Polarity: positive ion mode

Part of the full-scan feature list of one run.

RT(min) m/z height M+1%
3.04 171.988 1.0e1 -
3.05 352.145 3.0e0 -
3.06 158.007 1.7e1 -
3.06 236.948 7.0e0 -
3.07 360.208 5.1e0 -
3.07 160.965 3.0e0 -
3.08 112.958 1.1e1 -
3.08 113.013 3.0e0 -
3.09 138.983 3.0e0 -
3.09 114.975 1.5e1 -
3.09 434.170 8.1e0 -
3.10 758.208 1.4e1 -
3.11 111.984 1.6e1 -
3.11 568.281 3.0e0 -
3.12 116.075 7.1e0 -
3.12 117.095 5.1e0 -
3.14 229.158 3.6e1 -
3.14 138.972 7.1e0 -
3.15 727.200 6.1e0 -
3.15 151.070 4.1e0 -
3.15 159.964 1.3e1 -
3.17 142.972 6.1e0 -
3.17 241.891 6.1e0 -
3.18 115.967 1.2e1 -
3.19 158.004 1.8e1 -
3.19 110.017 1.0e1 -
3.19 258.902 5.1e0 -
3.20 169.979 8.1e0 -
3.20 100.509 1.0e1 -
3.21 182.974 1.4e1 -
3.21 114.976 1.3e1 -
3.21 102.128 2.0e0 -
3.22 165.054 1.7e1 -
3.23 112.015 1.2e1 -
3.23 127.038 7.1e0 -
3.24 267.132 1.9e1 -
3.24 114.972 1.8e1 -
3.24 102.012 6.4e0 -
3.25 166.085 8.1e0 -
3.25 109.032 5.1e0 -
3.25 143.038 3.0e0 -
3.26 110.021 8.1e0 -
3.26 112.020 9.9e0 -
3.26 111.521 6.1e0 -
3.27 596.120 1.6e1 -
3.29 169.977 1.3e1 -
3.30 126.962 9.1e0 -
3.31 111.987 2.0e1 -
3.31 143.956 9.6e0 -
3.31 100.014 3.0e0 -
3.31 110.017 1.1e1 -
3.31 158.101 2.0e0 -
3.32 169.982 1.5e1 -
3.32 153.008 3.0e0 -
3.33 149.953 5.1e0 -
3.34 114.970 1.8e1 -
3.34 167.991 2.0e0 -
3.35 227.169 1.5e1 -
3.35 117.935 9.1e0 -
3.35 102.012 7.1e0 -
3.35 224.006 2.0e0 -
3.36 132.103 4.1e0 -
3.36 165.978 3.0e0 -
3.37 112.015 1.6e1 -
3.37 115.966 1.0e1 -
3.37 143.965 9.1e0 -
3.37 171.146 3.0e0 -
3.37 158.101 2.0e0 -
3.37 145.090 7.1e0 -
3.38 346.241 1.1e1 -
3.38 116.976 3.0e0 -
3.39 142.964 7.1e0 -
3.41 186.958 3.8e1 -
3.41 138.980 4.4e0 -
3.42 130.012 6.3e0 -
3.42 141.959 3.9e1 -
3.42 115.962 1.3e1 -
3.43 165.979 3.0e0 -
3.44 100.507 1.0e1 -
3.44 208.945 8.1e0 -
3.46 787.223 3.3e1 -
3.46 112.960 1.4e1 -
3.46 348.072 4.9e0 -
3.47 112.020 1.3e1 -
3.48 184.990 8.2e0 -
3.48 124.955 4.1e0 -
3.49 110.022 1.4e1 -
3.49 139.024 4.1e0 -
3.50 583.169 1.8e1 -
3.50 181.054 3.0e0 -
3.51 158.007 1.6e1 -
3.51 176.976 2.0e0 -
3.52 145.931 1.3e1 -
3.53 109.028 3.0e0 -
3.53 457.112 2.0e1 -
3.53 114.973 1.2e1 -
3.54 163.098 1.7e1 -
3.54 377.179 5.1e0 -
3.55 117.092 3.0e1 -
3.55 112.015 2.1e1 -
3.55 110.018 1.1e1 -
3.55 156.965 1.0e1 -
3.55 424.170 2.6e0 -
3.56 116.073 4.1e0 -
3.58 111.984 1.6e1 -
3.59 295.122 1.4e1 -
3.59 691.063 9.6e0 -
3.59 130.006 7.1e0 -
3.60 603.138 3.6e1 -
3.60 1742.427 2.5e1 -
3.60 683.066 1.4e1 -
3.60 102.014 5.6e0 -
3.62 156.971 1.0e1 -
3.64 130.159 1.5e1 -
3.64 727.221 3.6e1 -
3.65 143.959 7.1e0 -
3.68 111.982 1.7e1 -
3.68 165.059 2.0e0 -
3.69 147.042 1.1e1 -
3.69 102.129 5.1e0 -
3.70 616.264 1.9e1 -
3.70 115.971 1.6e1 -
3.70 169.980 1.2e1 -
3.70 655.205 1.0e1 -
3.70 209.126 8.2e0 -
3.70 280.087 8.1e0 -
3.70 236.929 5.1e0 -
3.71 112.018 1.7e1 -
3.72 110.019 1.4e1 -
3.72 391.286 3.0e0 -
3.73 125.966 3.0e0 -
3.75 111.020 3.5e1 -
3.75 112.961 9.1e0 -
3.75 111.517 8.1e0 -
3.77 115.966 1.2e1 -
3.79 724.044 2.3e1 -
3.79 666.071 1.1e1 -
3.79 114.079 4.1e0 -
3.80 924.633 3.5e1 -
3.80 1212.195 2.2e1 -
3.80 1214.722 1.7e1 -
3.80 633.077 1.1e1 -
3.80 127.977 2.0e0 -
3.81 112.012 1.3e1 -
3.81 1199.255 9.1e0 -
3.81 629.140 1.7e1 -
3.82 156.971 1.0e1 -
3.83 102.011 6.1e0 -
3.84 318.040 1.6e1 -
3.85 406.167 3.0e1 -
3.85 112.016 1.4e1 -
3.85 100.509 1.0e1 -
3.86 609.625 1.8e1 -
3.86 629.128 1.5e1 -
3.88 422.167 2.2e1 -
3.89 666.056 8.1e0 -
3.89 723.116 6.1e0 -
3.90 1183.245 2.7e1 -
3.90 179.069 4.1e0 -
3.91 184.985 6.2e0 -
3.92 442.135 3.3e1 -
3.92 667.096 1.8e1 -
3.92 102.020 7.1e0 -
3.92 633.146 1.7e1 -
3.95 130.009 1.0e1 -
3.95 126.956 5.1e0 -
3.97 171.996 1.5e1 -
3.97 787.201 1.3e1 -
3.97 111.522 6.1e0 -
3.97 184.977 5.2e0 -
3.97 115.967 1.6e1 -
3.97 112.019 1.6e1 -
3.98 175.153 2.8e1 -
3.98 557.271 7.1e0 -
3.99 648.065 1.3e1 -
3.99 100.509 1.1e1 -
4.00 159.962 1.2e1 -
4.00 112.956 8.1e0 -
4.00 263.142 8.1e0 -
4.02 209.155 2.9e1 -
4.02 182.963 1.1e1 -
4.03 111.983 2.2e1 -
4.04 158.004 9.1e0 -
4.05 667.096 3.4e1 -
4.05 594.116 2.4e1 -
4.05 1153.292 1.7e1 -
4.06 568.966 4.0e1 -
4.06 620.071 2.9e1 -
4.06 708.064 2.2e1 -
4.06 583.128 1.6e1 -
4.08 733.051 1.8e1 -
4.09 581.153 3.6e1 -
4.09 110.024 1.1e1 -
4.10 527.183 1.1e1 -
4.10 194.513 6.1e0 -
4.11 140.991 5.1e0 -
4.12 171.995 1.3e1 -
4.13 141.958 3.8e1 -
4.13 158.009 1.3e1 -
4.13 156.971 9.1e0 -
4.13 169.045 6.6e0 -
4.14 186.956 3.2e1 -
4.14 618.565 2.6e1 -
4.14 957.121 1.3e1 -
4.14 280.027 6.1e0 -
4.15 659.096 3.0e1 -
4.15 331.559 1.6e1 -
4.16 591.601 3.4e1 -
4.16 1693.437 2.3e1 -
4.16 620.077 2.1e1 -
4.16 1151.273 2.0e1 -
4.17 149.953 5.1e0 -
4.18 303.143 2.4e1 -
4.18 319.119 1.0e1 -
4.18 677.081 6.1e0 -
4.19 143.961 1.3e1 -
4.19 159.106 3.1e1 -
4.19 169.973 1.3e1 -
4.20 102.009 7.1e0 -
4.21 1212.235 2.1e1 -
4.21 177.058 1.8e1 -
4.21 114.075 3.0e0 -
4.23 156.969 1.2e1 -
4.23 111.985 1.1e1 -
4.24 115.967 1.0e1 -
4.24 143.958 9.1e0 -
4.25 111.019 3.3e1 -
4.25 158.001 1.2e1 -
4.25 582.210 4.1e0 -
4.27 112.021 1.6e1 -
4.29 646.074 1.4e1 -
4.31 114.974 1.1e1 -
4.32 338.096 2.5e1 -
4.32 154.987 1.3e1 -
4.32 112.963 1.0e1 -
4.32 100.511 8.1e0 -
4.33 666.218 1.9e1 -
4.33 110.017 1.4e1 -
4.35 345.557 1.6e1 -
4.35 612.163 8.1e0 -
4.35 102.012 8.1e0 -
4.35 593.162 1.8e1 -
4.35 130.010 1.3e1 -
4.35 156.971 1.1e1 -
4.36 579.182 3.7e1 27
4.36 581.153 1.3e1 -
4.37 115.967 1.5e1 -
4.38 186.957 3.6e1 -
4.39 520.328 2.7e1 -
4.39 518.237 8.2e0 -
4.41 111.018 3.4e1 -
4.41 341.057 2.4e1 -
4.41 768.087 1.8e1 -
4.41 801.192 1.6e1 69
4.41 991.174 1.6e1 -
4.41 632.210 1.1e1 -
4.42 1465.319 2.6e1 -
4.42 676.104 1.1e1 -
4.43 679.596 1.4e1 -
4.43 114.976 1.0e1 -
4.43 632.621 6.1e0 -
4.45 141.959 3.2e1 -
4.46 804.777 1.9e1 -
4.46 112.017 1.5e1 -
4.46 130.009 1.1e1 -
4.46 115.963 9.1e0 -
4.46 111.517 7.1e0 -
4.47 804.759 1.1e1 -
4.48 565.163 3.7e1 -
4.48 611.168 3.4e1 -
4.48 360.155 9.1e0 -
4.50 110.018 1.6e1 -
4.50 115.967 1.4e1 -
4.50 567.188 7.5e0 -
4.51 111.019 3.9e1 -
4.51 737.093 2.2e1 -
4.51 484.247 7.1e0 -
4.52 111.984 1.9e1 -
4.52 145.935 1.4e1 -
4.52 653.139 1.9e1 -
4.52 159.964 1.2e1 -
4.52 612.150 9.7e0 -
4.53 112.960 1.0e1 -
4.54 579.182 2.3e1 -
4.54 564.357 1.6e1 -
4.54 179.072 3.0e0 -
4.55 165.061 9.1e0 -
4.56 114.971 1.3e1 -
4.57 577.164 3.6e1 -
4.57 149.027 5.1e0 -
4.58 580.165 2.5e1 -
4.59 169.982 1.4e1 -
4.59 171.995 1.3e1 -
4.59 110.519 6.1e0 -
4.59 124.961 5.1e0 -
4.60 611.159 2.3e1 -
4.61 141.961 4.0e1 -
4.62 163.136 3.8e1 -
4.62 581.147 3.7e1 -
4.63 125.963 3.0e0 -
4.63 100.509 1.4e1 -
4.64 323.134 1.6e1 -
4.64 671.155 1.3e1 -
4.64 143.959 8.1e0 -
4.66 341.136 2.6e1 -
4.66 145.935 1.4e1 -
4.66 112.964 1.4e1 -
4.66 156.961 9.1e0 -
4.67 112.015 1.9e1 -
4.68 577.154 3.9e1 -
4.69 111.986 1.9e1 -
4.69 139.989 8.4e0 -
4.71 154.992 1.3e1 -
4.71 626.175 1.1e1 -
4.72 158.004 1.8e1 -
4.73 156.969 1.5e1 -
4.73 115.966 9.1e0 -
4.74 831.248 2.8e1 -
4.75 565.143 1.1e1 -
4.75 184.981 9.4e0 -
4.75 112.955 8.0e0 -
4.76 159.968 1.5e1 -
4.76 182.992 9.0e0 -
4.76 236.933 7.1e0 -
4.77 186.958 4.0e1 -
4.77 801.249 3.1e1 -
4.78 596.169 2.1e1 -
4.78 171.998 1.5e1 -
4.79 102.016 5.2e0 -
4.79 110.019 1.5e1 -
4.79 182.962 1.1e1 -
4.80 303.886 8.1e0 -
4.83 624.279 1.7e1 -
4.85 339.088 8.1e0 -
4.85 869.158 4.6e0 -
4.85 428.568 3.1e1 -
4.85 853.164 1.4e1 -
4.85 169.980 1.2e1 -
4.86 840.146 2.2e1 -
4.86 820.691 7.1e0 -
4.87 1541.426 3.5e1 -
4.87 795.134 1.5e1 -
4.87 102.016 5.1e0 -
4.88 649.091 3.3e1 -
4.88 112.963 1.0e1 -
4.88 130.011 8.1e0 -
4.89 111.522 5.1e0 -
4.90 154.989 1.0e1 -
4.90 115.968 1.3e1 -
4.90 140.996 4.1e0 -
4.91 624.281 1.4e1 -
4.93 143.955 7.6e0 -
4.94 175.151 1.7e1 -
4.95 113.014 5.1e0 -
4.96 581.159 3.5e1 -
4.96 159.962 1.1e1 -
4.96 112.016 2.2e1 -
4.98 114.974 1.4e1 -
4.98 992.280 1.0e1 -
4.99 625.176 1.4e1 -
4.99 155.976 4.1e0 -
5.01 154.996 1.5e1 -
5.01 626.167 5.1e0 -
5.01 189.097 2.8e1 -
5.02 565.155 2.5e1 -
5.03 738.115 2.9e1 -
5.03 734.135 1.9e1 -
5.03 570.313 6.3e0 -
5.03 111.519 6.1e0 -
5.04 371.212 2.8e1 -
5.05 110.019 2.0e1 -
5.05 540.238 1.6e1 -
5.06 158.003 2.0e1 -
5.06 102.011 1.4e1 -
5.06 569.811 1.3e1 -
5.07 102.095 3.0e0 -
5.07 156.969 1.4e1 -
5.09 117.938 6.3e0 -
5.09 165.984 5.1e0 -
5.10 111.982 2.4e1 -
5.11 145.932 1.6e1 -
5.12 159.962 1.6e1 -
5.14 570.187 2.1e1 -
5.15 209.152 1.4e1 -
5.16 773.231 3.7e1 -
5.16 147.960 7.1e0 -
5.17 333.151 6.1e0 -
5.18 154.999 1.3e1 -
5.18 131.972 8.1e0 -
5.18 139.984 8.1e0 -
5.18 607.169 3.9e1 -
5.18 100.511 1.7e1 -
5.18 171.992 1.2e1 -
5.19 297.226 1.2e1 -
5.19 117.934 6.1e0 -
5.20 169.976 2.4e1 -
5.20 112.013 2.3e1 -
5.20 786.200 1.7e1 -
5.20 241.891 8.1e0 -
5.21 357.133 2.8e1 -
